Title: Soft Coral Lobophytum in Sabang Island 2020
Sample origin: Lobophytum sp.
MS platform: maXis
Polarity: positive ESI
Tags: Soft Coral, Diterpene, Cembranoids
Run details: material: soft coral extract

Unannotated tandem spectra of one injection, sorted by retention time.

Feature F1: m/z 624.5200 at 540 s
**large (above 30% of base peak)** 622.0289
**medium (5-30%)** 624.5199; 540.0046
**small (below 5%)** 477.9844; 558.0143; 207.1548

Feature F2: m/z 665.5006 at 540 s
**large (above 30% of base peak)** 558.4839; 665.5001; 540.4726; 147.9886; 541.4768; 559.4876
**medium (5-30%)** 538.5168; 129.9757; 560.4918; 539.5222; 300.2760; 542.4815
**small (below 5%)** 137.0340; 500.4804; 381.1969; 411.2828; 101.9414; 518.4916

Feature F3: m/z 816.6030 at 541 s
**large (above 30% of base peak)** 816.6033; 798.5933
**medium (5-30%)** 184.0518; 799.5952; 759.5328; 104.0764; 760.5361; 132.0750; 800.5993
**small (below 5%)** 635.5388; 146.9567; 636.5400; 814.5837; 613.5523; 185.0560; 86.0642; 814.6314; 761.5433; 472.3589; 757.5178; 105.0797; 178.0868; 814.5270; 801.6030

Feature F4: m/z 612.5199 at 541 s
**large (above 30% of base peak)** 612.5196
**medium (5-30%)** 297.1931; 84.9949; 195.1541; 177.1417; 610.5026
**small (below 5%)** 298.1972; 144.0762; 257.2328; 239.2199; 356.2706; 295.1771; 97.0695; 95.0535; 109.0706; 275.2426; 123.0884; 83.0522; 153.1387; 121.0728; 196.1581; 135.0899; 171.0427; 111.0867; 357.1944; 178.1439; 111.0514; 137.1067; 85.9985; 258.2365

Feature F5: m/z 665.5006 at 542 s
**large (above 30% of base peak)** 558.4849; 665.5004; 540.4727; 147.9881; 559.4883; 541.4767
**medium (5-30%)** 538.5174; 137.0331; 129.9762; 381.1955; 539.5211; 411.2829; 542.4754; 560.4901; 300.2762
**small (below 5%)** 607.4135; 280.2479; 663.4325; 250.0979; 350.3687; 518.4897; 382.2009; 189.0714

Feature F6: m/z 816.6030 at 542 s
**large (above 30% of base peak)** 816.6031
**medium (5-30%)** 798.5919; 759.5335; 104.0765; 799.5960; 184.0525; 132.0750; 760.5363; 635.5396; 800.5988
**small (below 5%)** 146.9567; 814.5859; 613.5543; 636.5394; 761.5417; 133.0786; 472.3619; 757.5172; 560.3557; 86.0635; 178.0851; 614.5607; 801.6088; 105.0794; 633.5266; 758.5184

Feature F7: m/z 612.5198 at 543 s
**large (above 30% of base peak)** 612.5194
**medium (5-30%)** 297.1934; 84.9951; 195.1537; 177.1420
**small (below 5%)** 298.1969; 257.2327; 144.0763; 239.2199; 610.5047; 356.2710; 97.0695; 95.0533; 111.0876; 121.0732; 196.1582; 109.0714; 135.0901; 295.1785; 123.0885; 357.1931; 153.1386; 85.9981; 275.2432; 178.1463; 171.0425; 81.0355

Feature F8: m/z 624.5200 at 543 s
**large (above 30% of base peak)** 622.0287; 624.5193
**medium (5-30%)** 540.0035
**small (below 5%)** 477.9844; 207.1559; 558.0145; 165.1407

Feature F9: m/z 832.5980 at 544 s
**large (above 30% of base peak)** 832.5991; 706.4919; 707.4955; 829.6464; 624.4490; 184.0526; 665.4960; 666.4601; 132.0747
**medium (5-30%)** 746.5245; 104.0762; 829.5497; 830.6425; 828.6429; 814.5869; 830.5557; 625.4528; 544.3796; 747.5256; 667.4653; 348.1551; 472.3574; 815.5912; 584.4135; 545.3851; 276.1304; 540.4723; 786.5541; 390.2017; 471.3268; 147.9901; 708.4958; 664.4830
**small (below 5%)** 185.0544; 178.0865; 473.3610

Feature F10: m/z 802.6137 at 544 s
**large (above 30% of base peak)** 800.6076
**medium (5-30%)** 184.0517; 802.6152; 104.0764; 132.0750
**small (below 5%)** 185.0551

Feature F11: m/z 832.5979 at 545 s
**large (above 30% of base peak)** 706.4927; 832.5976; 829.6425; 707.4955; 666.4564; 184.0527; 132.0744; 104.0765
**medium (5-30%)** 624.4453; 830.6463; 665.4957; 667.4615; 828.6430; 814.5824; 544.3848; 625.4495; 829.5477; 348.1573; 472.3564; 584.4147; 746.5256; 708.5016; 815.5934; 830.5836; 147.9879; 558.4882; 747.5285; 664.4803; 86.0631; 545.3898; 798.5921; 668.4557; 626.4516; 404.2164
**small (below 5%)** 541.4814; 276.1270

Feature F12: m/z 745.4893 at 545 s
**large (above 30% of base peak)** 184.0519; 745.4883
**medium (5-30%)** 185.0555; 495.2888
**small (below 5%)** 491.2556

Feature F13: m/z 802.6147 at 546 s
**large (above 30% of base peak)** 800.6072
**medium (5-30%)** 184.0520; 104.0761; 802.6141; 132.0747
**small (below 5%)** 185.0553

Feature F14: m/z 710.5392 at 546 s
**large (above 30% of base peak)** 710.5399
**medium (5-30%)** 646.5380; 390.2899; 454.2912; 647.5429; 184.0519
**small (below 5%)** 455.2920; 391.2939; 262.2387; 361.2654; 648.5496; 708.5173; 392.3017; 405.3268; 707.5041; 518.4852; 575.5032; 708.1690; 707.4610; 707.1678; 456.2905; 651.4152; 182.0373; 500.4791; 279.2165

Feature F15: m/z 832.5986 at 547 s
**large (above 30% of base peak)** 832.5972; 706.4914; 666.4597; 184.0524; 829.6419; 707.4933; 104.0766; 665.4966; 132.0745; 829.5473
**medium (5-30%)** 667.4601; 624.4468; 830.6432; 828.6388; 830.5567; 625.4531; 814.5908; 544.3828; 815.5933; 708.5013; 471.3249; 472.3574; 584.4142; 545.3837; 147.9877; 668.4651; 348.1589; 185.0553; 540.4692; 309.2289; 746.5248; 664.4745; 133.0778; 541.4778; 558.4846
**small (below 5%)** 404.2224

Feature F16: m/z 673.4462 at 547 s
**large (above 30% of base peak)** 673.4473; 369.1954
**medium (5-30%)** 548.5048; 671.4484; 350.2950; 546.5215; 375.2407; 341.1968; 530.4941; 355.2156; 276.2572; 670.4417; 370.1978; 528.5057; 353.1992; 264.2518; 262.2402; 671.5391; 531.4915; 342.2033; 351.3038; 500.4785
**small (below 5%)** 549.5056; 197.0609; 501.4798; 529.5175; 547.5214; 111.0875; 371.2121; 356.2211; 549.5401; 610.4801; 611.4456; 101.0398; 306.9618; 308.2807

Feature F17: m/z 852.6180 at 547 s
**large (above 30% of base peak)** 667.6034; 668.6072; 184.0516
**medium (5-30%)** 665.5859; 669.6066; 687.4813; 666.5872; 183.1892; 428.3051; 415.3158; 850.7197; 850.5766; 85.0676; 113.1042; 127.1190; 849.7107; 141.1416
**small (below 5%)** 128.1168; 327.3147; 688.4943; 185.0552; 211.2258; 848.7145; 849.5490; 121.0732; 429.3135; 71.0501; 795.5029; 356.0725; 97.0701; 425.2886; 849.6292; 133.0750; 253.2744

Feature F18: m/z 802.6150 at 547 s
**large (above 30% of base peak)** 800.6076; 184.0519
**medium (5-30%)** 104.0764; 802.6164; 132.0750; 185.0546

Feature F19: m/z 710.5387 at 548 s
**large (above 30% of base peak)** 710.5387; 646.5387
**medium (5-30%)** 390.2902; 454.2917; 647.5424; 708.1708; 391.2954
**small (below 5%)** 455.2937; 707.1697; 184.0521; 405.3264; 648.5427; 392.3023; 361.2654; 416.3125; 456.2896; 352.3138; 489.4217; 575.5002; 708.5146; 179.1179

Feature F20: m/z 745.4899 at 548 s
**large (above 30% of base peak)** 184.0519; 745.4886
**medium (5-30%)** 493.2742; 185.0551; 494.2767

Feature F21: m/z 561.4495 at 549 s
**large (above 30% of base peak)** 309.2305; 545.3782; 559.5167
**medium (5-30%)** 561.4490; 95.0532; 559.3933; 285.2303; 310.2327; 469.4008; 135.0903; 161.1100; 235.1871; 543.4393; 311.2445; 145.0751; 217.1762; 149.1088; 133.0747; 121.0723; 259.1900; 546.3766; 137.1057; 282.2650; 119.0573; 310.3001; 545.2784; 147.0907; 215.1621; 260.2045; 123.0870; 109.0715; 463.3730; 175.1255; 333.2307; 544.4434; 470.4078

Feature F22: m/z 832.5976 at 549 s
**large (above 30% of base peak)** 832.5970; 666.4588; 706.4913; 184.0522; 829.6423; 667.4609; 132.0749; 707.4931
**medium (5-30%)** 104.0761; 544.3833; 830.6384; 665.4938; 830.5593; 828.6377; 814.5923; 815.5869; 584.4136; 348.1556; 829.5535; 624.4417; 625.4517; 668.4718; 276.1306; 540.4722; 472.3611; 474.1613; 585.4210; 545.3853; 708.4976; 798.5939; 513.3398; 651.5331; 146.9553; 105.0803; 390.2047
**small (below 5%)** 471.3251

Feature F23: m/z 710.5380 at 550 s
**large (above 30% of base peak)** 710.5385; 646.5384
**medium (5-30%)** 647.5422; 708.1703; 390.2895; 392.3048; 454.2914; 707.1705
**small (below 5%)** 352.3114; 184.0518; 416.3120; 408.3004; 648.5432; 361.2656; 455.2929; 391.2914; 403.1054; 708.5142; 353.3179; 695.5185; 108.0189; 393.3088; 409.3044; 262.2365

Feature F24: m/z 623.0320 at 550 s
**large (above 30% of base peak)** 623.0313; 540.0038; 477.9850
**medium (5-30%)** 558.0134; 475.9885; 393.9629; 455.9815; 331.9443; 413.9675; 541.0070; 351.9501; 415.9626
**small (below 5%)** 289.9294; 262.2384; 353.9486; 457.9752; 291.9251; 395.9601; 333.9361; 165.1402; 207.1551; 341.1981

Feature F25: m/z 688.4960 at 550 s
**large (above 30% of base peak)** 688.4932
**medium (5-30%)** 438.2969; 624.4961; 350.2960; 368.3064; 414.2973; 625.4980; 374.2919; 439.3025; 432.3098; 685.4542; 108.0171; 369.3128; 686.4587; 357.1930; 359.2070
**small (below 5%)** 351.2991; 354.2004; 169.9714; 686.5314; 606.5427; 353.1981; 355.2142; 670.5489; 626.5055; 652.5309; 433.3094; 375.2990; 396.2934; 685.5226; 440.2974; 90.0053; 297.2642; 376.3073; 355.0597; 341.1985

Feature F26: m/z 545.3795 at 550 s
**large (above 30% of base peak)** 545.3798
**medium (5-30%)** 543.4034; 289.1289
**small (below 5%)** 184.0524; 109.0713; 119.0581; 185.1109; 161.1119; 341.1967; 105.0385; 146.0823; 157.0795; 542.3869; 203.1634; 133.0767; 95.0542; 121.0720; 145.0748; 181.1421; 165.0663; 542.4799; 159.0940; 147.0895; 198.0786; 342.2004; 447.2763; 474.3684; 307.1432; 263.1573; 255.1010; 432.7002; 443.3000; 265.9380

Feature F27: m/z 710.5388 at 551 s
**large (above 30% of base peak)** 710.5380; 646.5388
**medium (5-30%)** 647.5443; 184.0520; 392.3055; 390.2910; 454.2921
**small (below 5%)** 408.3033; 648.5474; 708.1708; 353.1651; 361.2623; 707.1702; 708.5193; 391.2967; 353.1983; 393.3074; 455.2952; 409.3021; 182.0354; 403.1034; 337.2603; 707.4883; 695.5076

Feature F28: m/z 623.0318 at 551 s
**large (above 30% of base peak)** 623.0321; 540.0028; 477.9862
**medium (5-30%)** 558.0157; 475.9901; 393.9618; 455.9834; 413.9679; 415.9654; 541.0065; 331.9432; 351.9513; 369.1941; 262.2390; 457.9767; 289.9306
**small (below 5%)** 207.1544; 269.9215; 353.9452; 395.9581; 373.9568; 559.0181

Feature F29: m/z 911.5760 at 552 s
**large (above 30% of base peak)** 911.5766
**medium (5-30%)** 104.0762; 659.3641
**small (below 5%)** 745.4925; 132.0743; 655.3279; 184.0525; 515.2621; 909.5984; 909.7147; 660.3588; 313.2609; 510.3904; 885.5469; 639.2757; 579.2518; 749.5311; 908.5385; 355.1798; 656.3254; 607.2626; 909.5021; 908.6979; 545.3862; 305.9678; 683.5126; 371.2119; 627.4419; 746.4981; 565.2484; 909.7935; 908.6086; 908.7911; 178.0873; 518.4855; 852.5623

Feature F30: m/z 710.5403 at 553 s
**large (above 30% of base peak)** 710.5381
**medium (5-30%)** 646.5388; 647.5439; 390.2884; 454.2917; 276.2551
**small (below 5%)** 184.0512; 708.5247; 648.5461; 455.2959; 530.4913; 361.2692; 575.5015; 391.2892; 277.2575; 353.1640; 272.2419; 707.1695; 708.1675; 630.5430; 259.2248; 368.3105; 531.4931; 392.3045
